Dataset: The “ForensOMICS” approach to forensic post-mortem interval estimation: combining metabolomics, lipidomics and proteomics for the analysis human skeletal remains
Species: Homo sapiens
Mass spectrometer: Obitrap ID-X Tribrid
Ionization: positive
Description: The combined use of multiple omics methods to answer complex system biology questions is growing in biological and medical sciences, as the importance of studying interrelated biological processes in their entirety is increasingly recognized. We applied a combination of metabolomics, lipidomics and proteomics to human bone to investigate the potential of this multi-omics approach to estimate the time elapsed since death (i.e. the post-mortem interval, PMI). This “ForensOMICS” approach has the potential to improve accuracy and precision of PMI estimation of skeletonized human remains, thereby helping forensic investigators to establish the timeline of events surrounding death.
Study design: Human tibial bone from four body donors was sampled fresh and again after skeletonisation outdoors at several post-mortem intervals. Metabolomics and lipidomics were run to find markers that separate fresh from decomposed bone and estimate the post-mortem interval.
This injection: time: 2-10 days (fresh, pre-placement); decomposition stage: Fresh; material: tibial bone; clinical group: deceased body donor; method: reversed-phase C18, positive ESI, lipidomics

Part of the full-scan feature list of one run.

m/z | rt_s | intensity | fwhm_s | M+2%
880.832 | 834 | 8.1e5 | 8 | -
925.144 | 834 | 7.4e5 | 2 | -
771.555 | 834 | 6.4e5 | 4 | -
716.554 | 834 | 6.3e5 | 3 | -
904.832 | 837 | 2.9e6 | 2 | -
902.818 | 841 | 3.9e6 | 2 | -
904.832 | 841 | 2.8e6 | 3 | -
874.787 | 841 | 2.4e6 | 2 | -
848.770 | 841 | 1.6e6 | 3 | -
907.776 | 841 | 1.3e6 | 3 | -
881.758 | 841 | 1.2e6 | 4 | -
900.802 | 841 | 1.1e6 | 2 | -
569.071 | 842 | 9.4e5 | 18 | -
900.803 | 843 | 1.4e6 | 2 | -
848.771 | 846 | 3.8e6 | 2 | -
900.803 | 846 | 3.5e6 | 2 | -
850.785 | 846 | 2.4e6 | 4 | -
846.756 | 846 | 2.2e6 | 4 | -
872.771 | 846 | 2.2e6 | 4 | -
932.792 | 846 | 2.1e6 | 4 | -
890.780 | 846 | 1.9e6 | 5 | -
906.775 | 846 | 1.9e6 | 6 | -
888.766 | 846 | 1.8e6 | 4 | -
904.760 | 846 | 1.7e6 | 5 | -
914.782 | 846 | 1.5e6 | 5 | -
820.740 | 846 | 1.4e6 | 3 | -
822.755 | 846 | 1.3e6 | 3 | -
918.811 | 846 | 1.2e6 | 5 | -
1185.851 | 846 | 9.8e5 | 3 | -
879.745 | 846 | 7.8e5 | 6 | -
899.789 | 846 | 7.8e5 | 3 | -
937.748 | 846 | 6.5e5 | 4 | -
766.657 | 846 | 6.2e5 | 2 | -
930.849 | 847 | 1.2e6 | 4 | -
932.861 | 847 | 5.9e5 | 4 | -
907.777 | 850 | 2.0e6 | 7 | -
881.758 | 850 | 1.9e6 | 8 | -
524.710 | 850 | 1.7e6 | 6 | -
537.678 | 850 | 1.3e6 | 9 | -
624.959 | 850 | 1.1e6 | 3 | -
819.513 | 850 | 1.1e6 | 3 | -
661.961 | 850 | 7.6e5 | 4 | -
688.437 | 850 | 7.6e5 | 3 | -
614.450 | 850 | 6.8e5 | 3 | -
705.987 | 850 | 5.9e5 | 8 | -
815.582 | 850 | 5.5e5 | 4 | -
703.540 | 851 | 5.9e5 | 17 | -
877.806 | 853 | 1.8e6 | 5 | -
874.787 | 853 | 1.6e6 | 2 | -
848.771 | 853 | 1.1e6 | 5 | -
905.836 | 854 | 9.9e5 | 5 | -
876.802 | 855 | 3.2e6 | 2 | -
902.818 | 855 | 2.3e6 | 4 | -
904.832 | 855 | 1.7e6 | 4 | -
874.787 | 855 | 1.7e6 | 2 | -
534.723 | 855 | 7.6e5 | 3 | -
850.786 | 855 | 7.2e5 | 5 | -
934.881 | 857 | 8.1e5 | 5 | -
960.897 | 857 | 7.0e5 | 5 | -
902.818 | 863 | 3.1e6 | 2 | -
874.786 | 863 | 1.9e6 | 2 | -
844.588 | 863 | 1.2e6 | 5 | -
848.771 | 863 | 1.1e6 | 2 | -
900.802 | 863 | 1.1e6 | 2 | -
567.363 | 863 | 1.1e6 | 7 | -
598.421 | 863 | 7.8e5 | 4 | -
695.149 | 863 | 6.9e5 | 3 | -
675.478 | 863 | 5.7e5 | 3 | -
538.347 | 865 | 5.5e5 | 6 | -
732.463 | 865 | 5.6e5 | 9 | -
874.787 | 868 | 1.2e6 | 2 | -
876.802 | 868 | 1.1e6 | 4 | -
845.089 | 870 | 5.9e5 | 9 | -
964.716 | 872 | 3.8e6 | 4 | -
1008.743 | 872 | 3.8e6 | 4 | 13
1052.769 | 872 | 3.7e6 | 4 | 21
702.538 | 872 | 3.7e6 | 3 | -
556.443 | 872 | 3.6e6 | 4 | -
600.470 | 872 | 3.5e6 | 3 | -
848.771 | 872 | 3.4e6 | 3 | -
905.698 | 872 | 3.1e6 | 4 | -
1096.795 | 872 | 3.1e6 | 4 | 24
1140.821 | 872 | 3.0e6 | 4 | -
850.786 | 872 | 2.9e6 | 3 | -
728.590 | 872 | 2.9e6 | 8 | -
900.803 | 872 | 2.8e6 | 7 | -
644.496 | 872 | 2.7e6 | 2 | -
1184.847 | 872 | 2.6e6 | 4 | -
684.564 | 872 | 2.3e6 | 8 | -
688.522 | 872 | 2.3e6 | 2 | -
924.142 | 872 | 2.2e6 | 10 | -
946.156 | 872 | 2.1e6 | 3 | -
817.646 | 872 | 2.1e6 | 7 | -
921.693 | 872 | 2.0e6 | 6 | -
822.575 | 872 | 1.9e6 | 8 | -
700.559 | 872 | 1.8e6 | 4 | -
615.488 | 872 | 1.7e6 | 2 | -
877.667 | 872 | 1.6e6 | 8 | -
902.630 | 872 | 1.5e6 | 8 | -
732.549 | 872 | 1.5e6 | 4 | -
